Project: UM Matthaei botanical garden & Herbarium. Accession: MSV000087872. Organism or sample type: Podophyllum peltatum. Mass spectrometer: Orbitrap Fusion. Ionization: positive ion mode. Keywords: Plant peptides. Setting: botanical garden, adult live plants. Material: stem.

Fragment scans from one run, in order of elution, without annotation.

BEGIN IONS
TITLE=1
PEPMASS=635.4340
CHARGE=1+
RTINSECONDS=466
59.0500 4
131.1068 5
163.0728 20
177.0885 100
179.1041 26
193.1199 31
207.0991 41
209.1147 10
223.1304 78
239.1251 18
251.1252 4
253.1409 41
255.1564 5
269.1721 4
285.1667 4
295.1870 3
325.1981 5
369.2239 4
END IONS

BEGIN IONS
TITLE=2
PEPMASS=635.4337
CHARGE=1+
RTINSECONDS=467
59.0500 3
131.1068 5
163.0729 17
177.0884 100
179.1041 29
193.1199 29
207.0991 41
209.1149 7
223.1303 77
239.1252 28
253.1407 33
255.1558 6
269.1361 3
285.1672 5
295.1883 4
301.2166 8
325.1980 5
339.2154 3
END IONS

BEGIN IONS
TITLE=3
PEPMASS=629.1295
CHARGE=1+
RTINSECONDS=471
271.0602 23
300.0631 24
301.0709 100
315.0499 5
317.2095 13
329.0653 36
330.0735 32
373.2373 9
629.1293 29
END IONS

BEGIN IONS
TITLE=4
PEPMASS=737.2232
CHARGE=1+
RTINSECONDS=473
153.0154 5
165.0153 7
199.0753 5
200.0798 5
201.0876 13
231.1016 12
257.0443 15
287.0551 20
363.0862 9
364.0946 6
365.1020 31
367.1181 14
395.1125 14
396.1205 5
397.1283 7
499.1388 5
681.1603 100
737.2236 17
END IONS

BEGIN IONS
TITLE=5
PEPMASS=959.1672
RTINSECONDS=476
167.0341 11
287.0549 37
301.0707 21
315.0502 15
316.0578 40
317.0654 26
327.0507 8
329.0656 24
330.0734 11
331.0810 5
339.2893 8
341.0647 13
599.5054 5
613.0964 8
627.1139 19
631.1082 30
793.1393 25
959.1664 100
END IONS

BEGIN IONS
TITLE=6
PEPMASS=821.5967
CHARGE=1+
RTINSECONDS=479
59.0499 4
131.1070 6
177.0885 59
179.1043 2
193.1199 100
207.0994 5
209.1510 11
223.1304 61
239.1618 20
253.1405 3
267.1566 4
309.2036 4
339.2149 3
END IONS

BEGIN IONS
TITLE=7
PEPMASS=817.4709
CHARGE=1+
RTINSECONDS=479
60.0452 6
173.0960 8
177.0885 62
191.1068 65
205.1222 8
207.0991 100
223.1304 7
235.1328 9
253.1409 27
283.1515 50
329.1930 21
397.2014 8
559.2660 12
591.2917 10
635.3226 10
637.5966 17
645.3417 9
689.3632 8
END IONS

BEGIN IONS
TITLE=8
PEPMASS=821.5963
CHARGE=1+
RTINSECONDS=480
59.0499 3
131.1069 6
177.0884 59
193.1198 100
207.0988 5
209.1510 12
223.1302 59
239.1616 19
253.1407 2
267.1573 4
307.1867 2
309.2034 4
339.2137 2
END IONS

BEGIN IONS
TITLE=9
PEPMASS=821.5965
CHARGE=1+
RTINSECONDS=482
59.0500 5
131.1069 6
177.0885 59
179.1042 2
193.1198 100
207.0992 6
209.1510 12
223.1303 61
239.1617 17
253.1404 3
267.1570 3
309.2036 5
339.2142 2
END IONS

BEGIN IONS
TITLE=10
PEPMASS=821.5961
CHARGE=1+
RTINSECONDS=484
59.0500 4
131.1067 6
177.0884 60
193.1198 100
207.0991 6
209.1509 12
223.1302 64
239.1615 19
253.1406 2
267.1564 3
309.2034 5
END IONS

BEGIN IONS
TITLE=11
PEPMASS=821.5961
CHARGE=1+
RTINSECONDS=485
59.0500 5
131.1069 7
177.0885 63
193.1199 100
207.0990 6
209.1511 12
223.1303 62
239.1617 19
253.1411 2
267.1570 4
309.2028 5
END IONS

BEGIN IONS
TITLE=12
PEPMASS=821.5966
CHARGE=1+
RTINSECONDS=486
59.0500 5
131.1068 7
177.0884 59
193.1198 100
207.0990 5
209.1508 11
223.1303 58
239.1617 17
253.1410 2
267.1569 4
309.2032 4
821.5970 3
END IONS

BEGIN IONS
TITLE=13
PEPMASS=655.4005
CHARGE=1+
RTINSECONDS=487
60.0452 2
280.2645 1
477.2785 2
509.3061 64
595.3788 31
619.5861 1
627.4045 2
637.5950 4
655.3993 100
END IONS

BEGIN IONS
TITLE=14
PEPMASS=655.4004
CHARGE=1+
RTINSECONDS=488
60.0452 2
177.0882 2
207.0985 1
253.1406 1
262.2528 2
280.2633 1
281.2661 2
329.1934 1
477.2792 3
507.3290 2
509.3059 12
595.3795 53
619.5824 1
627.4034 1
637.5978 5
655.3994 100
END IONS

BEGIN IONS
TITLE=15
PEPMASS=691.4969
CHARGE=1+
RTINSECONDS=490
59.0499 4
131.1070 4
177.0884 100
193.1198 69
207.0990 25
223.1302 90
239.1615 4
253.1407 33
265.1768 5
267.1570 3
269.1720 16
295.1878 16
311.2199 3
341.2301 4
369.2245 2
END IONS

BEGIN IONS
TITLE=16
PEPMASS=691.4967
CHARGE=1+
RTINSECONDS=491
59.0500 4
131.1069 5
177.0884 100
193.1198 63
207.0990 28
209.1512 2
223.1303 83
239.1612 4
253.1407 29
265.1772 5
267.1565 3
269.1720 14
295.1878 17
311.2193 2
325.1985 2
341.2300 3
END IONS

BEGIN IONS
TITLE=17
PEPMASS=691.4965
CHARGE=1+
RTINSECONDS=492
59.0500 3
131.1068 4
177.0884 100
193.1197 68
207.0989 28
223.1302 83
239.1618 4
253.1407 25
265.1768 5
267.1562 3
269.1720 13
295.1878 18
311.2190 3
341.2299 4
411.2707 2
END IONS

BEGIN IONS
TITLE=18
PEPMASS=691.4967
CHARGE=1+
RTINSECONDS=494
59.0500 3
131.1069 4
177.0885 100
193.1198 66
207.0991 28
209.1511 2
223.1303 83
239.1616 4
253.1407 21
265.1773 6
267.1559 3
269.1721 9
295.1877 19
311.2195 2
325.1975 2
341.2291 4
411.2715 2
END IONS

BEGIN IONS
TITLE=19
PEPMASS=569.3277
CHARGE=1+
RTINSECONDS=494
423.2327 100
509.3063 14
569.3271 77
END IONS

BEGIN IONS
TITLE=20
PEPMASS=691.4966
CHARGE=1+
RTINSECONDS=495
59.0500 3
131.1069 4
177.0884 100
193.1198 68
207.0990 30
223.1302 82
239.1613 4
251.1258 2
253.1407 20
265.1777 6
267.1559 2
269.1722 6
295.1877 20
311.2194 3
325.1984 3
341.2293 4
411.2720 3
END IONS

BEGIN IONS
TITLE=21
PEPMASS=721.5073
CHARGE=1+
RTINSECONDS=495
59.0500 4
131.1066 6
163.0726 10
177.0884 100
179.1040 34
193.1198 76
207.0990 18
209.1151 4
223.1303 84
239.1247 4
239.1619 5
253.1405 17
265.1772 4
267.1558 5
269.1720 7
295.1879 10
339.2135 5
341.2300 4
END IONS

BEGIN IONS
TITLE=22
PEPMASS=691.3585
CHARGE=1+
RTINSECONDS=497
59.0500 2
177.0886 27
179.1036 2
193.1199 18
207.0989 7
221.1940 1
223.1303 22
233.0913 2
253.1400 4
265.1776 2
269.1716 2
295.1891 6
481.2559 21
496.3026 1
499.2642 3
561.2215 3
635.2905 3
691.3580 100
END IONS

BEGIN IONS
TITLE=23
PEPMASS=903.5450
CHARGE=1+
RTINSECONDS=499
173.0964 7
177.0885 88
191.1068 100
193.1194 12
205.1223 14
207.0990 93
223.1304 28
253.1410 69
283.1511 30
329.1934 35
559.2659 7
591.2914 7
645.3415 22
647.3557 7
657.3378 9
677.3649 13
689.3668 12
721.3981 12
END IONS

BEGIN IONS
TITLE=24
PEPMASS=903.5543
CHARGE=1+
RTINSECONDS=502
71.0497 3
173.0959 7
177.0885 34
191.1068 23
193.1196 8
207.0993 20
223.1302 19
235.1327 10
253.1406 24
397.2003 6
559.2673 10
561.2818 12
575.2983 3
591.2916 9
605.3089 3
635.3229 4
637.3348 6
903.5641 100
END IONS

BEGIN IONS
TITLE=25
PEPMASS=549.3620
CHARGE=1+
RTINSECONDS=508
59.0500 4
131.1070 8
163.0726 29
177.0885 100
179.1047 13
193.1205 11
207.0990 97
209.1145 11
223.1306 44
239.1255 19
253.1407 81
269.1359 16
283.1520 11
285.1692 4
315.1790 16
335.0400 6
335.0730 5
369.2240 7
END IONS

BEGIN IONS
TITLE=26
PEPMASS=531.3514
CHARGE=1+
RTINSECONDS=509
59.0499 4
131.1072 5
177.0885 100
193.1199 22
207.0992 41
223.1304 47
251.1250 2
253.1409 34
299.1843 4
335.0371 2
END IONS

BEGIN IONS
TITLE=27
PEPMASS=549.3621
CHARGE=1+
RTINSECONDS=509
131.1070 6
163.0728 35
177.0884 100
179.1039 11
193.1202 9
207.0992 84
209.1148 9
223.1306 52
239.1249 23
251.1252 6
253.1409 88
269.1358 20
283.1515 11
315.1762 15
325.1997 5
335.0330 10
335.0681 5
369.2253 4
END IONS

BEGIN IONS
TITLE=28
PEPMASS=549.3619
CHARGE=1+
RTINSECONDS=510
59.0499 5
131.1070 5
163.0725 30
177.0885 88
179.1040 9
193.1199 12
207.0990 100
209.1149 9
223.1304 44
239.1251 17
251.1256 5
253.1409 81
269.1357 13
283.1513 9
315.1782 13
335.0179 7
335.0555 11
369.2244 4
END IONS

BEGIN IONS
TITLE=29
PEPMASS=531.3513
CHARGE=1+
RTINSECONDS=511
59.0500 4
131.1067 3
177.0885 100
193.1199 26
207.0991 38
223.1304 52
253.1406 36
253.1669 2
335.0278 2
335.0649 3
END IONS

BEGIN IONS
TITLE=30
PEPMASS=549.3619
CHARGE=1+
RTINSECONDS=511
59.0500 4
131.1069 6
163.0728 36
177.0885 100
179.1042 11
193.1195 11
207.0992 98
209.1144 12
223.1303 44
239.1255 25
251.1249 5
253.1409 80
255.1574 4
269.1360 17
283.1518 8
297.1674 4
315.1780 15
369.2249 5
END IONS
